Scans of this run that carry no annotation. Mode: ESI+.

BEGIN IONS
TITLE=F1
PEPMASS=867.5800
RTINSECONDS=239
438.1879 5
453.1657 100
453.2281 4
454.1709 39
454.9789 5
455.1644 9
456.1642 12
602.9758 5
628.6879 5
634.8612 6
652.7687 5
662.6968 6
724.7067 5
730.1607 7
738.8777 6
754.1585 6
793.6446 6
END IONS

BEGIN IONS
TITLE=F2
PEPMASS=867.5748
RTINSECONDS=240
378.9668 7
438.1758 6
453.1660 100
454.1670 32
455.1678 11
466.8139 7
548.8489 6
558.7787 6
593.7682 6
668.7296 6
679.3951 6
710.1837 6
724.7054 6
733.1797 6
747.1935 7
747.6614 6
752.7586 6
758.7171 7
765.2276 6
769.7214 9
775.8519 6
783.6996 6
END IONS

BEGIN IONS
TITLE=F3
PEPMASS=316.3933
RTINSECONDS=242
120.0973 26
123.1151 21
132.0478 20
152.0001 22
162.9731 50
163.0091 24
184.0936 21
193.7969 20
197.0215 20
207.1441 21
237.1418 24
238.1113 22
238.9013 24
239.1635 32
239.9545 20
240.9892 100
249.9219 21
260.9209 24
261.0398 21
271.9138 22
272.0418 22
285.0121 21
END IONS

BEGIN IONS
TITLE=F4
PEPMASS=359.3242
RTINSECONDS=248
145.0535 66
162.9709 62
200.9407 56
220.9315 94
224.9088 60
235.0925 62
248.9912 58
251.2040 66
263.9321 62
279.0991 100
279.1890 59
281.1265 61
281.8655 62
282.9391 75
288.9225 84
298.8860 59
306.0478 62
315.8394 56
328.2182 66
329.8862 58
341.2614 62
342.2585 75
END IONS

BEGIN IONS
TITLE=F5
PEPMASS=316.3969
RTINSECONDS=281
135.0766 28
158.9580 33
162.9720 70
180.9818 29
202.9284 39
220.0692 30
231.8985 38
235.1407 39
236.0725 30
237.9171 29
240.1449 42
240.9833 61
270.9128 31
273.8922 39
274.9572 36
278.8587 34
290.9217 35
292.9417 38
296.2911 100
297.3080 41
305.8937 31
314.3031 81
END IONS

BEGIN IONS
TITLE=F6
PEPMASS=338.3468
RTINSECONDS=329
135.0488 49
138.1309 49
183.0574 51
197.9717 56
216.9475 59
223.0286 50
258.2802 61
258.9506 58
260.9038 53
263.1195 100
270.9094 53
272.9213 62
276.9273 73
282.2523 48
293.2072 50
296.6939 56
297.8984 49
307.1341 68
307.9753 59
329.7406 49
336.1140 53
336.1396 55
END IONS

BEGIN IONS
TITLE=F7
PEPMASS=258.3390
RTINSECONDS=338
57.9158 45
62.0071 43
82.0763 45
88.0916 44
151.1100 44
152.9505 48
153.1253 54
164.9760 43
165.1601 71
166.1643 48
179.9589 100
180.9842 52
185.9391 55
190.9498 47
218.9389 44
218.9748 45
219.0396 48
232.9271 48
234.7377 62
248.0301 49
252.9536 48
256.2619 98
END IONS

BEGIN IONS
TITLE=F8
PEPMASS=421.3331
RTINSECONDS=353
127.1443 83
162.9958 71
217.0824 63
217.1206 66
252.0652 63
288.9185 72
289.0067 65
293.8860 65
307.2004 77
307.9405 100
308.9043 74
314.8771 68
321.1273 65
338.9370 75
342.8727 65
342.9980 66
353.8849 89
360.8485 69
365.3837 78
384.0841 63
384.8881 75
391.2216 63
END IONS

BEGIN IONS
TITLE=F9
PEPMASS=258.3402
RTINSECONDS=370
90.9140 19
109.0971 20
133.0966 27
176.9370 21
188.9831 21
197.0287 18
212.9204 25
214.9144 19
215.9281 20
216.0890 21
216.9207 22
217.9979 22
218.9255 25
218.9746 22
219.0924 21
230.9291 24
236.9421 25
241.1633 20
243.0586 19
256.2327 20
256.2624 27
256.2977 100
END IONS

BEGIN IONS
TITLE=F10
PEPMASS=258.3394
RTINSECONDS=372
105.0667 35
143.1057 30
144.1003 27
149.0665 26
171.9738 27
181.9600 31
185.9687 30
189.1653 36
197.0231 34
214.9115 28
216.9440 26
218.9172 28
224.9614 45
234.9419 47
236.9334 32
236.9627 26
237.9318 34
245.1295 39
248.7984 30
249.8103 33
256.2639 57
256.2971 100
END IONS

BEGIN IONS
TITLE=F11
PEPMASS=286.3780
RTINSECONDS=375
52.0585 63
79.9160 74
160.9942 55
181.0564 58
182.9224 55
196.9086 59
198.9331 51
201.1231 53
202.8883 60
218.9352 63
221.1181 69
240.9108 94
247.1843 58
251.9478 69
260.0746 53
260.9130 64
261.1477 51
268.2964 51
273.1214 74
284.0537 54
284.1677 68
284.2910 100
END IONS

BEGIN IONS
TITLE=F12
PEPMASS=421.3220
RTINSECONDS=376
118.9932 20
135.0462 21
138.9693 26
147.0756 19
220.9404 25
233.1118 25
271.0627 20
285.1649 20
310.9120 20
341.8591 19
347.8503 23
350.8778 19
357.9828 21
358.0205 24
364.0296 19
393.7505 22
397.7296 19
399.0525 24
401.1865 22
419.1841 100
419.2462 70
419.7555 45
END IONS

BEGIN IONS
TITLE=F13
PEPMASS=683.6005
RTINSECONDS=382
142.0603 72
158.9576 77
243.1274 87
395.2696 82
402.9635 75
508.7858 82
544.5963 88
550.9642 70
554.8861 73
558.2998 83
562.7906 73
576.5333 100
585.7840 77
587.8090 70
591.8064 73
598.3804 68
613.3999 72
616.7081 73
616.8119 73
622.7827 73
648.4073 77
662.4606 95
END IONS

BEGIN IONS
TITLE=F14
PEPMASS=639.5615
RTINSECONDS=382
156.9843 72
213.1068 100
271.1389 74
331.1590 72
409.3734 76
415.9070 76
474.7675 62
499.8421 86
506.2749 72
521.7111 88
526.2717 86
538.7920 78
549.7455 72
554.2955 82
END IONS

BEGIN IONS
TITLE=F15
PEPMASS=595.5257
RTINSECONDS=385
104.9404 77
127.0276 90
184.0199 79
216.0981 75
243.1210 79
301.1396 75
303.1427 96
312.8810 92
317.1235 75
370.8786 92
448.8228 87
469.2258 75
475.8454 79
484.8094 77
503.3453 94
504.7708 87
510.2790 85
529.7837 81
548.7421 90
556.7766 100
588.1752 77
593.3708 96
END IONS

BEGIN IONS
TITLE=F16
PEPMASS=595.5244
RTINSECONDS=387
189.8568 44
215.0869 40
235.1344 42
271.1570 43
301.1393 100
301.1775 43
302.1384 60
329.7765 44
394.8894 44
470.2611 43
507.2869 43
509.2663 79
511.3069 41
516.2695 56
518.8550 53
536.5070 41
550.8047 50
552.9888 44
573.1207 41
574.7753 44
580.7746 47
586.8436 41
END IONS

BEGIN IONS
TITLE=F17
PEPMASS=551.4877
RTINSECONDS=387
132.9843 88
135.0765 94
156.0752 94
157.0764 96
199.0990 80
226.9512 73
244.1306 90
328.0691 84
350.8642 82
354.4374 80
366.3313 76
376.8126 84
418.8685 82
425.9803 88
438.8391 100
441.2984 80
443.0059 92
448.7932 80
462.8452 88
466.2471 78
518.5060 82
519.0046 100
END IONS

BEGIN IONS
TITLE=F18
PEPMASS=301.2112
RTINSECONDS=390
123.0770 6
162.9745 7
183.1030 6
185.9418 6
206.2590 6
212.9235 6
220.0571 6
230.9173 5
240.9874 6
243.0899 6
244.1741 6
246.1030 5
248.9117 6
256.0431 6
258.2758 9
258.9206 9
259.2791 5
261.1448 6
264.0669 6
278.9414 6
298.2211 5
299.1960 100
END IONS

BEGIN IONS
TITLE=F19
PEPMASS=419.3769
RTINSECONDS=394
149.0202 100
155.0621 58
158.0730 62
246.0807 67
251.9033 95
308.0513 68
308.9078 70
309.0932 65
312.8663 87
331.2160 67
334.8226 92
344.0631 77
350.8939 67
354.9052 62
366.1554 67
386.9984 65
387.3705 58
402.8824 77
412.7416 63
415.2038 58
END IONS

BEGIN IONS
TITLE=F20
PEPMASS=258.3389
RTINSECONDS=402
93.1212 39
95.0789 46
114.1374 50
135.1183 61
137.1013 40
141.0302 42
149.0692 47
160.1396 55
162.9712 40
188.9875 48
190.1149 43
213.2056 42
215.0258 50
216.9321 43
217.9249 42
218.9295 50
227.1298 59
234.9454 94
236.0878 48
245.0865 44
256.2593 53
256.2963 100
END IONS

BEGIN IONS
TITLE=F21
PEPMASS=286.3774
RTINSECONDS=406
61.0858 38
100.9981 41
106.0852 43
123.1123 40
125.0611 49
129.1313 40
174.0631 40
195.9798 49
199.1663 38
213.0019 48
220.9284 77
226.9212 38
239.0355 38
240.9197 39
243.2326 38
244.9304 41
246.9186 45
258.0278 39
260.9047 41
284.1008 41
284.1598 43
284.2896 100
END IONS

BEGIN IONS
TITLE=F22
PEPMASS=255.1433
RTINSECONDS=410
119.9813 14
121.0979 14
126.9918 12
128.9483 14
138.8172 13
142.0484 13
164.9046 12
170.0092 12
178.9232 16
184.0348 16
185.1422 16
186.0316 13
194.9505 13
195.9103 27
198.9166 10
213.0347 100
214.0389 11
232.9241 12
235.0919 11
236.9356 11
239.0450 11
239.9321 12
END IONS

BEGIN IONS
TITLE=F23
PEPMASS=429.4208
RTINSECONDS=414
140.0701 44
203.9848 52
214.9182 48
226.9503 100
265.1392 66
280.1235 44
285.1761 42
312.1956 46
316.1291 42
318.2026 43
319.8522 63
347.1876 42
348.9886 48
352.9223 43
357.8827 44
369.8683 43
370.8527 49
376.9565 52
378.3760 54
381.1959 49
387.3448 51
427.3134 45
END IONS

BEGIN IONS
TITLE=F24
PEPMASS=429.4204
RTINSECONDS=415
128.9528 32
158.9855 38
220.9291 34
226.9480 100
230.1469 34
280.7529 46
282.9047 30
303.1255 34
311.2884 31
320.0510 39
320.9275 31
331.2166 35
334.8891 31
352.8748 31
360.0012 33
370.8865 34
373.4206 47
381.8328 30
400.7968 31
421.8173 41
425.3278 42
427.3090 47
END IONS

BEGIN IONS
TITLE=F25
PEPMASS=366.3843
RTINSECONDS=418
123.0972 46
129.0502 41
165.1221 48
215.0698 46
218.8899 50
254.8997 42
269.3069 49
270.3168 100
275.8691 44
276.9876 40
286.3087 57
291.0136 42
302.9077 54
308.2203 45
324.9171 65
327.9292 40
337.0054 43
342.2321 50
345.2113 53
358.3872 46
359.8167 50
364.2694 41
END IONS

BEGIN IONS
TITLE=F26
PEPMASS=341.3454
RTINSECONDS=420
106.0919 100
116.0701 46
176.9377 52
184.9612 45
190.9394 46
211.1273 43
217.8753 45
243.2240 55
252.1383 58
252.8911 56
263.1157 47
265.8236 66
275.2019 46
281.1943 49
283.2536 41
287.8850 55
290.6879 56
292.0911 44
293.9036 65
301.9249 47
339.2161 58
339.2774 43
END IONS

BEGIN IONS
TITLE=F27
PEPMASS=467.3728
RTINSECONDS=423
221.8535 39
222.1382 42
226.9579 42
252.0309 48
262.9172 41
263.1306 46
267.1199 39
273.0665 40
323.2178 45
331.9170 44
345.8762 41
370.1900 47
395.2409 39
395.2940 54
425.2260 39
425.8665 39
431.2724 42
433.2131 44
457.7906 39
464.3018 100
465.2850 41
467.3684 50
END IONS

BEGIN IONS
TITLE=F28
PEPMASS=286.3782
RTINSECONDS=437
99.9727 8
103.9823 10
117.8887 9
140.0721 9
144.1339 10
155.1739 11
169.0037 9
175.0309 8
186.8113 10
203.1239 10
204.0383 11
217.1966 8
218.9572 10
219.0397 8
220.9336 24
224.8990 11
226.8973 8
245.0845 9
246.9593 8
260.0492 10
267.3014 9
284.3274 100
END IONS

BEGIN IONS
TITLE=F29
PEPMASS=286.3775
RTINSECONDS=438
80.0318 10
100.0802 10
113.1295 10
129.0817 11
133.8510 9
149.1324 14
160.0186 12
162.9728 12
172.0551 10
175.0678 10
176.0805 10
188.9147 11
197.0207 11
204.8922 11
207.2092 9
220.9313 37
222.9215 11
224.8961 9
245.9502 13
247.1221 9
268.3027 13
284.3283 100
END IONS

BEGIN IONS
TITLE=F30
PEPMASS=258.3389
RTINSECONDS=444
75.9318 72
111.1169 64
123.1169 76
139.1152 64
159.0484 94
161.1310 72
178.9856 69
180.9791 81
189.1649 81
193.7990 70
201.1038 84
203.2092 67
218.9306 72
219.9747 69
233.9303 61
234.9515 63
236.9479 61
245.9566 64
247.0659 67
256.2058 88
256.2670 72
256.2985 100
END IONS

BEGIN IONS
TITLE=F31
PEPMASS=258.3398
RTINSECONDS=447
73.0136 44
91.0526 32
106.8636 35
111.1210 36
139.1032 34
155.1069 34
158.9251 46
176.2045 34
181.1127 41
185.0634 42
188.9774 45
189.1553 43
194.7752 37
196.9227 45
198.9332 38
200.9200 35
216.9267 33
232.9328 45
238.8970 37
242.0204 34
256.2624 100
256.2953 55
END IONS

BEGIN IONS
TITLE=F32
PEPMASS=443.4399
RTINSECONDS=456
122.0570 32
174.9284 31
188.9750 32
226.9485 32
236.9082 34
258.8761 36
288.9233 29
319.0407 37
320.8813 30
340.1443 37
363.4196 33
368.4109 39
379.8560 30
382.2687 37
387.3913 33
396.8898 33
400.8648 38
401.1996 31
424.8621 34
427.4323 34
441.2936 100
441.7702 39
END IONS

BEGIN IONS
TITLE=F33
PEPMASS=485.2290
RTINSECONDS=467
163.8431 83
194.9450 59
234.9057 74
262.9300 56
306.8866 54
312.7898 58
314.8453 51
337.9740 56
344.8768 58
375.2036 66
378.9138 55
391.1964 52
396.6676 57
404.1350 60
422.8318 74
438.8229 72
439.2149 63
450.3973 55
452.8378 58
464.2298 56
482.2839 100
482.8164 56
END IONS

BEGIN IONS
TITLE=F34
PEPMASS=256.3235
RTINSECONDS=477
76.8869 75
79.0822 90
91.0547 97
99.1110 85
127.1073 75
144.9117 76
149.1349 76
154.0604 83
168.9263 90
173.1744 81
189.1639 81
192.9189 95
195.9041 91
197.1550 100
203.1468 95
213.9154 91
214.0240 97
222.1557 76
229.8572 83
234.9442 93
236.1123 100
253.7460 76
END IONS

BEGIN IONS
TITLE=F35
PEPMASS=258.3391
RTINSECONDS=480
102.0911 9
103.0748 8
105.0656 10
110.9845 9
158.9626 10
164.9987 11
167.1404 9
177.1275 9
180.9839 8
191.9382 10
216.9248 10
218.9686 9
223.9415 10
229.1208 10
229.2654 10
234.9966 9
241.9612 9
244.9269 9
250.9453 10
256.1605 10
256.2605 100
256.3092 8
END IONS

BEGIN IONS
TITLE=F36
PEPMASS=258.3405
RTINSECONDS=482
147.1144 26
155.1041 22
162.9737 24
176.0803 21
177.1224 20
178.9841 20
187.1105 21
188.9582 23
188.9774 18
189.1629 19
190.9827 19
191.0653 29
211.1410 24
218.9393 20
219.0896 25
233.0573 21
236.9505 21
237.1037 21
239.1000 23
239.1616 21
240.2686 26
256.2619 100
END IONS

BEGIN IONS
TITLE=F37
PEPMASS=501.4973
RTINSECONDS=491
144.0694 30
174.0279 33
226.9500 100
229.1244 26
237.1347 28
288.9084 20
336.9171 20
338.7280 19
341.1720 19
351.2485 20
353.2657 25
362.9213 36
391.2553 20
391.8618 25
427.2056 22
435.8051 19
436.1625 20
436.8528 20
457.3297 19
458.8206 23
487.3502 22
498.3611 23
END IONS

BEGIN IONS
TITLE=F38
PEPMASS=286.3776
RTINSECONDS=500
123.0725 31
127.1351 35
130.8855 23
146.1214 34
152.8716 34
156.1795 28
156.8842 25
175.0333 29
200.7704 25
203.1095 25
206.9053 28
218.9246 34
220.9324 100
221.1152 37
225.0600 26
230.9382 32
238.8938 42
238.9400 24
267.9523 27
269.3028 24
284.2882 27
284.3288 65
END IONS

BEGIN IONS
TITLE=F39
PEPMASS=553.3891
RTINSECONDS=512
158.9651 34
226.9458 100
262.9067 35
266.1178 35
288.9139 54
305.1380 39
383.0657 41
418.8759 34
420.0114 39
425.8975 37
430.9168 32
441.2945 50
451.9857 38
455.8445 35
482.8734 38
486.8663 58
491.2808 39
501.8363 39
504.8593 45
506.9096 39
538.2271 38
551.6356 32
END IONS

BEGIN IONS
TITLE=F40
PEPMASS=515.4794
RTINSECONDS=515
111.1148 48
168.0452 38
175.9458 41
187.0808 55
226.9457 67
235.1314 41
243.9410 38
263.1233 43
360.8916 46
376.1678 41
421.8171 36
425.2948 39
427.2385 43
429.9910 49
435.2277 37
451.1873 41
462.8369 36
473.1618 38
487.7896 41
487.8907 37
492.8403 43
513.3372 100
END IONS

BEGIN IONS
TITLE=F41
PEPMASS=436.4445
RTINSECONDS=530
113.0914 45
132.9889 40
158.9629 47
158.9905 43
202.7666 46
214.1805 100
247.7983 40
270.2382 78
271.2456 47
288.9218 70
301.1499 40
320.8607 43
350.1973 40
354.0554 58
371.1622 40
373.2090 47
373.9014 43
382.1983 46
405.2638 49
405.2919 41
407.3299 55
420.0122 43
END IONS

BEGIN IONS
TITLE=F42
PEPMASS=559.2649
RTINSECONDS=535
208.0324 43
220.9321 100
240.9151 41
248.8806 45
288.9287 36
306.8831 34
329.7944 33
341.1611 44
385.1771 40
387.8418 56
409.3130 42
410.3445 51
419.2297 45
421.1187 43
424.8991 40
471.7042 39
498.1126 32
518.1621 47
520.4072 36
539.4343 32
END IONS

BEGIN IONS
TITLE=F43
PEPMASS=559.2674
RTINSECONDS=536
220.9322 44
226.9475 40
288.9185 100
356.9121 43
END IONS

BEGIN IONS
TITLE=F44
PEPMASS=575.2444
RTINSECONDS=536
226.9558 87
310.9128 70
390.3151 100
394.2923 91
460.8395 85
482.7915 67
534.4670 70
564.3449 72
572.4257 82
END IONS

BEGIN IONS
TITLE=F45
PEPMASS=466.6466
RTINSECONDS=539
149.0233 85
226.9518 100
227.1887 74
262.9231 60
301.2094 58
303.3756 69
311.9952 78
316.2373 72
330.9096 58
346.7428 72
353.2625 58
366.2370 68
389.8047 63
394.8627 58
395.8243 80
399.1938 78
425.0207 62
425.2729 63
430.7723 85
448.4107 78
449.3300 65
464.2820 63
END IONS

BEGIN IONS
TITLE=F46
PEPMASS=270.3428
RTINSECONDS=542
123.8778 86
132.9868 75
158.1110 61
158.1511 83
175.1707 64
177.1281 86
186.1810 64
211.0923 75
218.1278 71
224.9202 75
228.2397 100
229.0975 78
251.1982 47
254.8728 68
END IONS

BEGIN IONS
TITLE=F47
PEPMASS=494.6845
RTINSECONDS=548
134.0857 11
158.9637 21
216.9265 11
220.9274 9
223.0905 11
226.9493 63
228.1398 9
243.2913 10
278.2136 10
283.1754 10
288.9201 100
289.9237 10
302.2176 10
311.2948 10
362.9170 16
424.8974 11
430.9813 12
438.7760 11
439.3056 10
447.8317 11
468.9233 11
492.5478 10
END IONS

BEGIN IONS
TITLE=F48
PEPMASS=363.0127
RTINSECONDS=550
57.9581 9
90.9880 11
107.9671 7
148.1687 8
154.0155 9
158.9620 22
159.9629 9
206.0958 10
220.9345 12
226.9495 100
238.8695 7
292.9170 9
308.2192 8
308.7575 8
314.8427 8
314.9399 8
325.8086 9
343.3253 8
360.2366 15
360.8809 8
361.2307 18
361.3092 7
END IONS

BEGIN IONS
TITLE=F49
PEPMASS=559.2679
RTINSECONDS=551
220.9317 22
226.9492 83
228.9525 24
277.1295 22
288.9202 100
289.9188 32
356.9118 23
376.8397 21
399.3355 22
424.8914 55
430.9023 26
432.3051 22
434.8788 26
446.2458 26
449.2908 22
449.3330 22
466.8403 21
491.3257 21
500.1665 27
525.3218 25
550.2303 21
557.3841 22
END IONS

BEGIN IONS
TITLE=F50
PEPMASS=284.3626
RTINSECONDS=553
88.0000 69
113.1315 65
153.0588 68
165.8026 82
188.0837 69
204.1035 92
207.1574 77
207.9315 89
214.9029 65
220.9317 60
245.0798 74
248.2503 72
250.9127 68
256.2755 63
268.1447 75
268.3001 100
268.3239 78
269.2931 62
275.0326 63
279.0277 75
282.1817 95
282.2744 71
END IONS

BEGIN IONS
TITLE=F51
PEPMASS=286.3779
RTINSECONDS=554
95.0807 5
139.1359 4
143.0842 4
184.1682 4
186.0312 4
193.1507 4
200.1955 5
205.8219 5
216.0275 4
216.9224 10
220.9309 13
222.0009 4
225.9326 5
228.2330 4
233.9696 5
247.0591 4
247.8895 5
251.8561 6
264.0278 5
268.2969 7
284.2928 100
284.3323 13
END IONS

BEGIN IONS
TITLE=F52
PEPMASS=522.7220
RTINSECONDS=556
139.1669 45
158.9632 41
190.0794 61
194.9896 45
226.9520 100
254.1426 55
270.3160 73
288.9089 52
320.8723 95
336.7277 45
338.1024 48
362.9339 44
384.9666 48
429.7730 46
441.3176 53
443.8492 48
447.8164 49
471.8128 53
489.3038 47
490.2993 67
509.3970 45
518.1807 64
END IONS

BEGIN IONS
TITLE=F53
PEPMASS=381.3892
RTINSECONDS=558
107.9675 41
109.1011 100
110.1081 35
135.0490 27
143.0062 34
223.1300 38
226.9467 41
241.0405 29
257.1148 27
275.2480 28
287.0850 28
289.0646 33
289.1526 34
289.8468 26
333.8669 30
337.1881 33
350.2762 38
362.8548 28
365.3347 32
366.3359 26
379.1902 32
379.3173 36
END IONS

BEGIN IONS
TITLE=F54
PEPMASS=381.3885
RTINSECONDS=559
66.0114 43
109.0994 100
113.0829 40
127.1106 57
155.1789 48
226.9543 51
249.0971 45
253.8662 39
257.2420 41
269.8620 42
295.2077 39
296.1942 48
309.0099 43
315.1948 40
317.0562 49
325.0947 39
327.0714 45
337.3373 42
344.0085 39
352.9327 46
354.3213 39
379.2119 50
END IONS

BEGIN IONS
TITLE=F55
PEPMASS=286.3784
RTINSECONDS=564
125.1323 14
148.9363 16
176.8709 14
215.8873 11
216.9179 13
220.9331 16
227.7493 13
243.1362 14
243.8754 16
245.8750 15
247.8889 12
248.2400 16
254.2181 14
261.7045 15
267.1515 14
268.2975 14
271.7318 19
273.7534 15
281.8942 11
283.2023 11
284.2935 100
284.3245 31
END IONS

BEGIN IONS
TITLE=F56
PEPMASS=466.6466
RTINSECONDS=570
67.8839 45
226.9512 100
242.9368 50
243.2875 84
262.9204 43
270.3154 43
270.9571 48
293.1172 47
326.8611 52
350.9671 48
376.1776 46
380.2534 47
386.2486 49
393.8758 47
414.3150 47
422.8336 49
425.2148 79
431.7737 51
432.3176 49
442.3088 50
450.3357 63
461.1747 46
END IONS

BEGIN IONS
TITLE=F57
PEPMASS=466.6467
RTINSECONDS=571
168.9415 64
185.0444 77
191.9605 62
226.9511 67
242.9222 74
252.8744 79
289.3109 100
296.7277 72
309.8009 64
310.8633 66
331.9231 79
338.7459 62
342.1576 66
344.3147 77
350.8006 69
397.2714 79
401.0354 67
423.3838 93
427.0282 84
431.3619 95
432.8016 66
433.3028 80
END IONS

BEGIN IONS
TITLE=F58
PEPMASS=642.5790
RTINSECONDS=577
133.0826 36
158.9599 90
173.0873 40
174.9409 36
205.1566 39
218.0887 35
226.9508 100
227.9502 34
242.9258 37
277.1897 35
291.1446 36
301.1698 39
306.8833 36
362.9340 75
400.8034 36
417.8438 47
436.8972 37
442.8713 63
510.8450 47
631.4278 45
640.4211 44
640.9526 77
END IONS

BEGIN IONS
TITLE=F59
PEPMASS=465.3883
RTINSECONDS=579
227.8755 13
242.2750 12
270.3130 10
294.9372 10
296.6865 11
300.1488 10
325.9453 11
330.9048 10
368.3833 12
372.1711 12
386.2357 10
400.8320 11
407.4178 10
408.2057 51
408.2713 11
409.2094 100
410.2164 33
411.2114 22
455.3350 11
459.1675 12
463.2885 11
463.7772 12
END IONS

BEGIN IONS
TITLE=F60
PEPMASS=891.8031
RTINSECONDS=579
90.9747 7
226.9492 15
288.9148 8
295.9464 9
407.2411 9
408.2003 19
409.2086 17
410.2165 10
411.2190 8
430.9120 9
465.2745 100
466.2792 53
466.5335 51
467.2775 20
467.5322 11
554.3131 8
566.7816 8
764.9345 8
772.2899 7
810.3934 11
813.2062 8
839.2935 9
END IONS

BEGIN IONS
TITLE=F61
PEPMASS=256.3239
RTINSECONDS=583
109.0996 100
111.0772 60
111.1150 63
113.0557 60
117.0865 67
120.0120 56
125.9645 57
135.1115 64
184.9665 76
206.1394 79
207.1695 61
212.9444 66
214.0087 64
214.9882 60
215.9874 60
224.1986 87
230.9844 56
233.9005 86
242.7864 51
END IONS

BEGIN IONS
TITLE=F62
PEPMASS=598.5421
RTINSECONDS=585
158.9587 12
226.9499 100
288.9196 16
332.1771 14
334.7612 12
352.8428 12
362.9216 45
430.9053 21
439.7400 14
461.7752 14
465.8516 13
484.7784 12
498.9080 17
516.8031 14
529.3162 14
552.0103 12
570.8452 12
587.4172 12
595.9132 18
596.4150 12
596.5781 21
596.8809 12
END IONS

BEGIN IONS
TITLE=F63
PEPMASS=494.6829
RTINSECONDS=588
158.9617 35
219.1745 40
226.9485 100
238.1403 45
242.2830 37
242.8968 37
270.3125 37
288.9279 55
294.9396 57
336.8138 47
348.7786 54
353.8258 40
356.9085 37
362.9288 38
426.8792 40
429.7997 40
435.3093 40
451.3633 39
END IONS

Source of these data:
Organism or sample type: Cyanobacteria
MS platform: maXis
Preparation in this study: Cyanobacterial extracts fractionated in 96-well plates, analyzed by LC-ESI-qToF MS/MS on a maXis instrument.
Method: LC-ESI-qToF MS/MS, maXis
Dataset: Cyanobacteria
